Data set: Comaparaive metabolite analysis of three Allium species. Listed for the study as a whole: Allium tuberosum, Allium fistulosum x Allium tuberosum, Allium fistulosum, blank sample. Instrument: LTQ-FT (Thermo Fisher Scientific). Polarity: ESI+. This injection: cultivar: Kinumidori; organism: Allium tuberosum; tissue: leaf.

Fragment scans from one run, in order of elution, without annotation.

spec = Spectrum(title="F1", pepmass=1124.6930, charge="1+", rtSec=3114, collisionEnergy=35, mz=[994.6162,995.6549,1038.6509,1065.6880,1066.6536,1067.7551,1096.6604,1105.6840,1106.6860], intensity=[6,6,5,91,100,5,4,20,28])

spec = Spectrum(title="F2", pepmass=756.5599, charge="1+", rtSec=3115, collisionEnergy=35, mz=[269.1564,335.2739,353.2582,375.6976,395.3088,424.2618,459.1518,478.1568,479.5632,496.4112,500.3722,503.0710,518.4189,527.0703,573.3358,608.4783,616.5879,644.3644,665.4337,692.2335,693.2943,697.9847,700.5595,709.6227,710.3959,719.2418,729.2985,738.6487], intensity=[13,7,6,30,12,13,8,78,29,40,100,10,13,12,20,18,28,15,6,7,8,16,25,16,15,14,19,53])

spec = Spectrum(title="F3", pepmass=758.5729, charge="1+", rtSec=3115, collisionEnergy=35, mz=[253.2383,281.1562,282.3356,326.8990,353.3383,355.1964,365.2417,383.2723,384.1027,430.9188,448.7333,460.4053,478.3163,479.3682,480.5381,496.3838,502.2283,520.0568,538.6835,575.5024,583.8758,649.3072,680.2218,697.7789,712.6196,739.8409,740.9028,742.3171], intensity=[17,21,44,13,9,42,22,24,12,10,14,9,21,16,17,23,100,12,11,29,70,43,16,52,12,66,55,50])

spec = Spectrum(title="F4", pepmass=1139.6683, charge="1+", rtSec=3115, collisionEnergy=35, mz=[1010.4778,1081.6284,1082.6305,1121.5989,1122.6245], intensity=[4,100,12,41,5])

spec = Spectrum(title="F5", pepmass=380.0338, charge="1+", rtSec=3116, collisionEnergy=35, mz=[311.2607,311.9420], intensity=[12,100])

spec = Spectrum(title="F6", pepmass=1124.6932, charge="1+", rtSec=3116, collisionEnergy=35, mz=[995.7456,1065.5901,1066.6090,1067.6548,1105.6555,1106.6362], intensity=[6,39,100,7,9,26])

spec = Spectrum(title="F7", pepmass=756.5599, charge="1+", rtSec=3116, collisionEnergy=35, mz=[310.8891,336.3665,355.2567,395.6811,401.0143,411.2938,448.6866,477.3739,478.3013,496.2752,498.2092,499.8357,500.5063,529.5031,530.2346,573.5108,616.6111,625.0731,637.5219,644.3605,653.3430,710.2189,711.1574,720.4185,737.3160,737.9399,738.5720,741.9858], intensity=[27,15,20,18,16,17,44,18,100,54,15,23,25,20,14,55,21,20,19,13,17,18,14,19,44,13,13,27])

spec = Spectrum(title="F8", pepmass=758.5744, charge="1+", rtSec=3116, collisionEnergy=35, mz=[279.0369,281.1955,334.2238,352.4030,419.1021,478.5046,496.3415,496.9798,501.3798,502.3223,518.0657,520.2256,524.3262,536.5964,570.7202,575.4536,611.5739,630.3061,632.5891,648.4849,673.6907,699.7341,709.1068,712.6081,725.4527,739.5819], intensity=[8,28,19,7,7,41,79,27,9,100,9,16,17,11,26,44,9,43,12,8,44,29,11,4,12,28])

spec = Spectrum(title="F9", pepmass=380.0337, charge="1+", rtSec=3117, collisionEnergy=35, mz=[311.9210], intensity=[100])

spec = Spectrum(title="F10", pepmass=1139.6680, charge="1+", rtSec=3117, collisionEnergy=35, mz=[1010.5481,1081.5896,1082.6030,1121.6062], intensity=[4,100,8,37])

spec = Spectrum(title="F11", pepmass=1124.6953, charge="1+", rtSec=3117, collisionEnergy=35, mz=[995.6759,1065.6372,1066.6211,1067.7620,1105.6205,1106.6665], intensity=[7,42,100,5,8,24])

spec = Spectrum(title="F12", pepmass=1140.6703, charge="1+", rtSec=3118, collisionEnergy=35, mz=[1081.6616,1082.6201,1083.6394,1121.6050,1122.6454], intensity=[68,100,5,25,40])

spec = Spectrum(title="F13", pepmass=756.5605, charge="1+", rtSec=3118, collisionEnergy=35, mz=[310.2140,324.6662,369.9834,396.4833,402.3720,425.3549,469.2000,475.2277,478.2478,496.4875,500.3712,501.8032,516.3981,528.5441,540.6912,553.9397,554.5737,573.5868,602.7381,615.7224,698.7253,700.0613,706.4011,720.6863,724.7014,725.3437,737.8476,740.3414], intensity=[17,18,15,18,33,9,31,8,37,65,93,34,22,26,24,100,60,54,33,10,13,16,15,21,47,27,66,10])

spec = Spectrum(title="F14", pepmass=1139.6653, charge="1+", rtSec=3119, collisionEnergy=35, mz=[1010.5596,1081.5955,1082.7828,1121.6506], intensity=[4,100,6,38])

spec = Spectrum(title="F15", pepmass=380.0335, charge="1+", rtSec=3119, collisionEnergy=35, mz=[311.9016], intensity=[100])

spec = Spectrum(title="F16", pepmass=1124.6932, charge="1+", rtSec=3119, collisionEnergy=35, mz=[994.6196,995.5967,1065.5737,1066.5944,1067.6785,1105.6615,1106.6495], intensity=[6,8,59,100,6,14,26])

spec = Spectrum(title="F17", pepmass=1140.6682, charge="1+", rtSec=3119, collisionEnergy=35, mz=[1010.5403,1081.5923,1082.6179,1083.6484,1121.6025,1122.6016], intensity=[4,80,100,4,30,42])

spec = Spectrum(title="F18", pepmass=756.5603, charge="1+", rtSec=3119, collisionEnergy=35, mz=[336.2287,374.1728,395.9199,428.3602,469.5726,478.5784,488.5421,496.1506,499.3170,500.5339,502.5623,524.5399,535.6683,573.5443,607.2451,627.5197,628.3493,631.4085,644.6366,663.6389,680.3914,710.2258,712.5263,723.2570,724.7339,727.2839,734.9628,738.0039], intensity=[28,58,30,48,18,41,24,28,20,62,37,30,27,16,49,100,68,17,16,19,16,95,37,77,20,41,33,33])

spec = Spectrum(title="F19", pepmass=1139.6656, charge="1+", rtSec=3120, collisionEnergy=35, mz=[1010.6768,1081.6119,1082.6943,1121.5848], intensity=[4,100,9,36])

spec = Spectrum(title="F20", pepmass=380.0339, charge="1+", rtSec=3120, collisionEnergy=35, mz=[311.9008], intensity=[100])

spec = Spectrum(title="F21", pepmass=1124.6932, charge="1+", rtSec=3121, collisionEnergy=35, mz=[995.6636,1065.6205,1066.6090,1067.6931,1105.6354,1106.6447], intensity=[6,47,100,6,10,25])

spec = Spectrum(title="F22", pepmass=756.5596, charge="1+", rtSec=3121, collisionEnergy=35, mz=[365.3873,442.7380,455.9879,478.3607,482.3121,489.2300,495.4707,496.3089,500.1628,502.3777,504.7176,516.2570,518.5816,519.3527,525.3619,550.6357,558.5417,608.4316,614.8976,627.4197,670.4326,689.0456,696.4639,720.6660,721.3417,728.0382,737.3707,738.3436], intensity=[11,7,19,100,51,11,11,63,94,8,16,7,6,67,9,6,10,27,21,33,9,26,24,43,15,7,12,60])

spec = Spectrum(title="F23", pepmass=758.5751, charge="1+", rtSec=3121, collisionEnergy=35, mz=[325.3411,396.7587,416.4247,454.3016,478.3975,484.2139,492.4589,496.3540,497.3611,498.4987,500.8432,501.4471,502.5076,504.1747,520.1329,531.3627,575.0137,575.7143,617.7016,624.5261,669.6441,687.0284,695.7820,704.5058,734.8976,739.8856,740.8201,741.7972], intensity=[14,14,12,11,88,11,11,64,27,15,27,18,95,20,24,17,42,42,14,22,14,20,11,23,18,22,100,32])

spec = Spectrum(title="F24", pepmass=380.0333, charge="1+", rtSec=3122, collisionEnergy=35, mz=[311.2296,311.9507], intensity=[18,100])

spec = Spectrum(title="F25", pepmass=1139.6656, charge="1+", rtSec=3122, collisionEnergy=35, mz=[1010.6624,1081.5825,1082.6937,1121.5928], intensity=[4,100,8,38])

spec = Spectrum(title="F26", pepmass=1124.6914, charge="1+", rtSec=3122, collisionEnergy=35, mz=[994.5820,995.5851,1065.6326,1066.6318,1067.7286,1105.6465,1106.6642], intensity=[6,6,79,100,6,17,25])

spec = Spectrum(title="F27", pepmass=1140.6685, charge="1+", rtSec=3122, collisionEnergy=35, mz=[1054.6191,1081.5918,1082.6014,1083.5750,1121.5765,1122.6172], intensity=[4,91,100,6,33,39])

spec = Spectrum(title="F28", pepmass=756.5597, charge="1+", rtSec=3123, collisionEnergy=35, mz=[332.2864,336.2210,356.0711,396.2764,429.1715,457.2812,459.9734,478.4708,496.2917,500.3350,502.5408,503.5663,518.9789,532.6838,537.5646,571.3140,573.6925,613.7517,627.4874,628.8260,643.6454,696.5587,698.6141,699.5146,709.3749,711.6061,737.6059,738.4846], intensity=[12,7,11,15,10,8,15,100,52,83,29,14,8,7,7,12,22,9,28,33,17,16,7,17,11,13,28,25])

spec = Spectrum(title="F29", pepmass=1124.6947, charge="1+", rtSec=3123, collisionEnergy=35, mz=[994.5762,995.5664,1065.6072,1066.6088,1067.6230,1105.6331,1106.6384], intensity=[6,7,66,100,6,14,25])

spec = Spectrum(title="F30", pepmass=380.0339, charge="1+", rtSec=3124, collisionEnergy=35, mz=[311.2151,311.9745], intensity=[12,100])
